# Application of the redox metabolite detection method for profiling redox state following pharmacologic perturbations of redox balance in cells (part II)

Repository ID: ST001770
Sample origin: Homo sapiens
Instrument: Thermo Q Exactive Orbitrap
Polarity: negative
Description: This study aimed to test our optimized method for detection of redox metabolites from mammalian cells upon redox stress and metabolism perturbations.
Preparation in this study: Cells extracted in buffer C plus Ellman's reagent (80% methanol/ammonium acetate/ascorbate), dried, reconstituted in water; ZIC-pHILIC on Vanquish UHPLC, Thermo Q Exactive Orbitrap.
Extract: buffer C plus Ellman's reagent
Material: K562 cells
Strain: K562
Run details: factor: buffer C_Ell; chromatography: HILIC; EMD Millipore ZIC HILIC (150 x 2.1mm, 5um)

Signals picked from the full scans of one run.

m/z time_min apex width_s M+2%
641.214 2.06 6.6e5 6 -
344.027 2.06 2.2e5 9 -
430.145 2.06 2.2e5 9 -
341.282 2.08 8.8e5 13 -
242.176 2.08 4.0e5 10 -
229.135 2.08 3.9e5 6 -
804.581 2.08 2.8e5 34 -
351.034 2.08 2.7e5 7 -
748.534 2.08 2.4e5 21 -
874.624 2.08 2.2e5 21 -
315.081 2.08 1.3e5 5 -
671.468 2.08 1.2e5 17 -
277.018 2.08 1.2e5 6 -
287.086 2.08 8.6e4 6 -
305.097 2.08 8.6e4 9 -
320.001 2.08 8.5e4 4 -
334.017 2.08 8.4e4 6 -
266.989 2.08 6.7e4 8 -
370.108 2.08 6.1e4 6 -
258.008 2.10 2.7e5 8 -
214.018 2.12 8.4e5 9 -
197.996 2.12 5.0e5 9 -
514.285 2.12 2.6e5 10 -
168.984 2.12 2.5e5 6 -
347.244 2.12 2.4e5 9 -
765.575 2.12 1.5e5 26 -
321.985 2.12 1.4e5 7 -
72.993 2.12 1.3e5 19 -
261.946 2.12 1.2e5 7 -
259.948 2.12 1.0e5 4 -
752.551 2.12 9.0e4 22 -
309.174 2.12 8.2e4 15 -
449.327 2.12 6.5e4 6 -
263.628 2.12 6.5e4 6 -
327.181 2.12 6.5e4 4 -
457.054 2.12 6.3e4 6 -
292.192 2.12 6.3e4 9 -
391.141 2.12 6.1e4 6 -
225.008 2.12 6.1e4 6 -
239.129 2.12 5.6e4 4 -
393.982 2.13 2.7e5 9 -
257.981 2.13 1.6e5 7 -
346.051 2.13 7.5e4 6 -
199.985 2.15 9.4e5 9 -
243.975 2.15 7.6e5 8 9
122.991 2.15 5.6e5 11 -
255.984 2.15 3.7e5 7 -
169.987 2.15 2.7e5 9 -
517.989 2.15 1.9e5 9 38
700.533 2.15 1.7e5 26 -
123.999 2.15 1.6e5 9 -
185.118 2.15 1.5e5 11 -
790.535 2.15 1.3e5 19 -
238.128 2.15 1.2e5 18 -
159.103 2.15 1.2e5 9 -
289.932 2.15 1.2e5 5 -
122.036 2.15 1.0e5 19 -
281.060 2.15 9.2e4 6 -
762.554 2.15 8.9e4 13 -
513.995 2.15 6.8e4 9 -
261.492 2.15 6.4e4 6 -
236.106 2.15 6.2e4 6 -
260.050 2.15 5.9e4 6 -
96.978 2.15 5.8e4 9 -
311.097 2.15 5.8e4 4 -
228.161 2.17 5.8e4 6 -
197.987 2.19 9.0e5 36 -
81.046 2.19 8.4e5 101 -
171.103 2.19 8.1e5 15 -
195.030 2.19 6.9e5 9 -
138.020 2.19 6.0e5 17 -
268.065 2.19 4.2e5 9 -
295.899 2.19 4.2e5 6 31
155.000 2.19 3.1e5 15 -
155.992 2.19 2.1e5 17 -
110.991 2.19 1.8e5 11 -
170.028 2.19 1.5e5 11 -
238.067 2.19 1.3e5 8 -
260.493 2.19 1.1e5 7 -
779.569 2.19 1.0e5 15 -
758.576 2.19 1.0e5 41 -
107.942 2.19 9.7e4 37 -
375.891 2.19 9.5e4 9 -
832.612 2.19 8.7e4 30 -
378.242 2.19 8.1e4 13 -
235.134 2.19 7.4e4 11 -
118.041 2.19 7.3e4 9 -
243.172 2.19 7.2e4 9 -
521.994 2.19 6.1e4 9 -
523.991 2.19 5.9e4 6 -
291.921 2.21 3.5e5 6 -
289.923 2.21 2.3e5 6 -
360.240 2.21 1.3e5 6 -
231.124 2.21 1.1e5 5 -
293.918 2.21 6.8e4 5 -
247.931 2.21 5.9e4 6 -
275.964 2.22 8.4e5 13 -
254.698 2.22 4.8e5 5 -
464.302 2.22 3.5e5 5 -
185.987 2.22 3.4e5 15 -
174.056 2.22 2.9e5 17 -
225.968 2.22 1.9e5 6 -
154.088 2.22 1.9e5 13 -
349.087 2.22 1.6e5 9 -
318.986 2.22 1.5e5 6 -
561.971 2.22 1.5e5 8 -
313.250 2.22 1.2e5 11 -
850.614 2.22 1.2e5 17 -
344.036 2.22 1.1e5 8 -
111.045 2.22 1.1e5 9 -
185.082 2.22 1.1e5 11 -
127.077 2.22 1.0e5 19 -
501.666 2.22 9.6e4 6 -
273.171 2.22 8.5e4 9 -
232.625 2.22 8.5e4 4 -
552.936 2.22 8.3e4 6 -
269.139 2.22 7.9e4 9 -
241.145 2.22 7.9e4 11 -
514.673 2.22 7.3e4 6 -
227.129 2.22 7.3e4 6 -
224.021 2.22 7.1e4 8 -
301.158 2.22 6.8e4 6 -
199.098 2.22 6.8e4 9 -
277.960 2.22 6.4e4 9 -
249.150 2.22 6.2e4 6 -
312.146 2.22 6.2e4 4 -
349.203 2.22 5.7e4 13 -
350.119 2.24 6.6e5 5 -
372.157 2.24 3.3e5 6 -
499.954 2.24 2.5e5 19 -
557.082 2.24 1.7e5 6 -
408.124 2.24 1.3e5 6 -
319.916 2.24 5.6e4 6 -
245.130 2.26 6.4e5 5 -
236.093 2.26 5.5e5 8 -
203.558 2.26 3.7e5 9 -
157.087 2.26 2.2e5 39 -
207.012 2.26 2.1e5 11 -
179.035 2.26 2.1e5 11 -
236.039 2.26 1.7e5 5 -
429.629 2.26 1.6e5 11 -
240.584 2.26 1.6e5 5 -
75.009 2.26 1.5e5 88 -
381.125 2.26 1.3e5 6 -
149.061 2.26 1.3e5 13 -
309.102 2.26 1.2e5 6 -
272.141 2.26 1.2e5 5 -
531.087 2.26 1.0e5 4 -
548.148 2.26 1.0e5 4 -
169.087 2.26 1.0e5 37 -
319.120 2.26 1.0e5 5 -
260.114 2.26 9.7e4 4 -
114.020 2.26 8.9e4 39 -
85.004 2.26 7.7e4 9 -
92.022 2.26 7.5e4 43 -
545.974 2.26 7.4e4 6 -
701.537 2.26 6.9e4 13 -
341.197 2.26 6.6e4 4 -
75.045 2.26 6.4e4 11 -
302.991 2.26 6.1e4 10 -
285.219 2.26 6.1e4 4 -
487.650 2.26 6.0e4 9 -
316.141 2.26 5.8e4 11 -
243.124 2.26 5.7e4 6 -
270.044 2.26 5.7e4 6 -
313.165 2.26 5.6e4 13 -
452.096 2.28 4.5e5 10 9
202.109 2.29 7.5e5 22 -
849.612 2.29 2.8e5 62 -
236.003 2.29 2.5e5 11 -
239.056 2.29 2.1e5 14 -
192.013 2.29 1.7e5 13 -
85.030 2.29 1.7e5 86 -
279.992 2.29 9.6e4 9 -
261.135 2.29 8.3e4 7 -
808.605 2.29 7.1e4 15 -
509.146 2.29 6.0e4 11 -
646.989 2.29 5.8e4 9 -
298.157 2.29 5.7e4 6 -
141.983 2.33 1.0e6 13 40
135.057 2.33 3.0e5 17 -
239.968 2.33 7.3e4 4 -
197.012 2.37 2.8e5 13 -
126.996 2.37 2.3e5 13 -
128.988 2.37 9.9e4 9 -
149.992 2.37 9.8e4 62 -
423.966 2.37 9.2e4 9 -
807.564 2.37 7.2e4 11 -
431.031 2.37 6.0e4 6 -
138.015 2.40 4.5e5 13 -
209.990 2.40 3.5e5 15 -
163.062 2.40 1.1e5 73 -
118.041 2.40 9.8e4 52 -
129.048 2.40 9.4e4 9 -
88.988 2.40 9.2e4 45 -
185.118 2.40 8.5e4 17 -
138.986 2.40 8.3e4 24 -
112.986 2.40 7.3e4 13 -
126.986 2.40 7.0e4 11 -
261.125 2.40 6.5e4 13 -
